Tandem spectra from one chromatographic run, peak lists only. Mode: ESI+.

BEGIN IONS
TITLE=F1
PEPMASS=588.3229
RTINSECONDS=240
233.1645 100
588.3210 59
573.3343 53
120.0816 50
261.1570 42
234.1651 31
390.2002 23
574.3351 23
460.2512 21
494.2673 17
529.7883 17
215.1367 17
243.1286 14
515.7853 14
504.2513 14
86.0989 12
344.1877 11
586.2610 10
579.8163 10
118.0869 10
428.2526 9
309.2089 9
580.2999 9
530.7739 9
136.0730 9
575.3257 9
442.2528 9
189.1238 8
END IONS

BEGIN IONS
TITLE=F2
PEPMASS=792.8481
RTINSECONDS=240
229.1534 100
699.2464 17
230.1582 14
585.3092 13
263.1418 11
309.2083 9
455.1711 9
559.2314 9
584.2200 9
700.2438 7
658.3504 6
727.8066 6
560.2333 5
400.7090 5
245.0707 5
773.3313 5
685.3376 5
681.2365 4
360.0927 4
END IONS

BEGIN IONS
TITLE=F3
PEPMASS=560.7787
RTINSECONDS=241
251.1037 100
398.1701 84
380.1449 82
223.1067 49
132.1051 27
493.2238 27
370.1701 24
497.2409 23
120.0824 23
229.1167 23
186.0858 21
287.1334 20
399.1707 20
213.0814 19
381.1493 19
480.2077 17
309.2127 15
398.2709 15
382.1457 15
101.0733 14
316.1437 12
382.1882 12
225.1171 12
217.1033 12
472.7416 12
381.6558 12
495.2254 12
155.1227 11
END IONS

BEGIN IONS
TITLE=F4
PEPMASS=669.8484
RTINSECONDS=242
263.1371 100
120.0811 57
166.0909 39
669.8390 36
313.1546 21
264.1436 21
539.2569 21
585.2872 20
355.2751 19
514.2747 16
323.1693 15
587.3085 14
227.1022 13
666.8936 13
540.2656 12
542.4170 12
440.2596 12
314.1537 11
530.2646 11
305.1613 11
630.1238 10
229.1604 10
514.7706 10
457.2625 10
645.0501 10
605.5811 9
613.8149 9
159.0884 9
END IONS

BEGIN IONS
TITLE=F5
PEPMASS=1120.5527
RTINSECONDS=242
1120.5459 100
628.3232 37
629.3220 27
890.3916 23
380.1385 15
989.4428 13
990.4467 12
741.4204 10
991.4752 9
1036.5790 8
1117.3341 8
1102.5444 8
1118.5415 8
794.9965 7
629.3881 7
185.0424 7
399.1752 7
910.9040 7
849.3951 7
630.3520 6
762.3290 6
415.2214 6
479.2326 6
118.0898 6
993.1345 6
1051.7573 6
497.2193 6
184.1726 6
END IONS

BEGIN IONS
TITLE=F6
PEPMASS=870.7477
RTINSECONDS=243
279.1317 100
868.3943 45
795.3680 19
868.1315 19
407.1850 17
557.3112 14
832.2136 13
756.3328 13
461.2927 13
843.8758 13
643.2655 12
721.0654 12
657.3165 12
837.4517 11
862.4113 11
836.4445 10
843.6514 10
713.8389 9
870.7413 9
659.3525 9
600.2188 9
355.1573 9
677.5445 9
666.2789 9
506.2676 8
796.3674 8
819.3538 8
608.7635 8
END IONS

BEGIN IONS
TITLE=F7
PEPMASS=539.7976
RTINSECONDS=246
263.1389 100
297.1539 91
325.1503 56
212.1043 30
453.2460 25
189.1268 25
438.2324 24
325.1845 23
173.1290 20
524.2832 19
86.0990 16
129.1009 15
298.1537 14
118.0873 14
410.2089 14
249.1210 13
242.1434 13
84.0465 10
198.0884 10
300.1486 10
491.2003 10
201.1220 9
213.0482 9
277.1171 9
455.3058 8
436.2179 8
479.1753 8
481.6816 8
END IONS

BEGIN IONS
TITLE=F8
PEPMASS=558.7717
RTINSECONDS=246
558.7710 100
509.2353 28
500.7237 11
387.1915 10
87.1047 9
120.0805 8
199.1816 8
431.7426 8
553.0317 8
187.0856 8
213.1596 8
400.2034 8
525.2659 8
517.2413 8
532.7163 7
161.0928 7
503.1978 7
555.7224 7
318.1485 7
451.2334 7
118.0918 6
119.0533 6
531.3037 6
331.2040 6
229.1508 6
392.7487 6
225.0997 6
266.8711 6
END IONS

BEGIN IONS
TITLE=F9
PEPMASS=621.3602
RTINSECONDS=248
621.3598 100
521.5635 67
444.9850 63
502.6772 62
451.9284 62
560.2203 62
372.7188 61
441.9398 59
540.0063 58
470.7778 57
446.7835 56
253.1178 54
293.1323 54
130.0663 54
102.0525 53
132.1098 53
339.2335 52
173.1436 52
618.8055 52
533.2957 51
619.7690 51
496.0072 49
533.7499 49
459.1674 47
338.1200 46
558.3100 46
366.2480 45
471.0254 45
END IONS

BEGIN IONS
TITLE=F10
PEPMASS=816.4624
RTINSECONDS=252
816.4598 100
614.3295 38
501.2460 32
272.1756 30
300.1710 30
483.2327 28
596.3246 26
615.3395 25
159.0940 24
517.2920 22
513.3491 21
699.4312 21
428.2455 20
727.4110 17
473.2529 17
315.1647 16
229.1571 16
586.3491 15
388.1714 14
301.1701 13
568.3201 12
200.1402 12
86.0998 12
411.2408 11
554.3018 11
258.1464 10
400.2552 10
216.1435 10
END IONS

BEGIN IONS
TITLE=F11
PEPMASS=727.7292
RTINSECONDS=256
187.1439 100
727.7284 63
215.1403 51
188.1462 15
330.1646 14
657.3809 10
694.4057 10
557.3365 9
120.0786 8
592.8546 7
216.1451 6
721.7198 6
490.2220 6
563.2869 6
229.1210 5
143.1250 5
704.3562 5
256.1045 5
722.0492 5
300.1547 5
129.1057 5
359.2527 5
587.3576 4
323.1874 4
488.8978 4
243.1339 4
331.1619 4
427.2099 4
END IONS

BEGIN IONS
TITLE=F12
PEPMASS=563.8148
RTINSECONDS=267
302.1649 100
86.0994 92
379.2360 81
225.1279 70
201.1255 53
351.7058 52
397.2477 51
254.1502 40
203.1429 34
408.7372 33
514.4092 33
352.1931 32
355.2286 31
533.1710 31
339.7095 30
102.0516 30
339.2026 30
164.9308 30
120.0849 29
136.0788 29
368.2040 29
531.5353 29
87.1053 28
320.1949 28
133.0876 28
287.1164 28
524.0501 27
383.7242 27
END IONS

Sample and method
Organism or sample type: Homo sapiens
MS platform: maXis
Study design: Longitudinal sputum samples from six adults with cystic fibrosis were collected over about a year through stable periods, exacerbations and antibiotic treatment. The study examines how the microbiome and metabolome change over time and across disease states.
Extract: ethyl acetate and methanol
Clinical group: cystic fibrosis
Method: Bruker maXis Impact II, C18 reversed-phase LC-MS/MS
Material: sputum
Study: Longitudinal CF Sputum Samples
Keywords: Cystic Fibrosis
MassIVE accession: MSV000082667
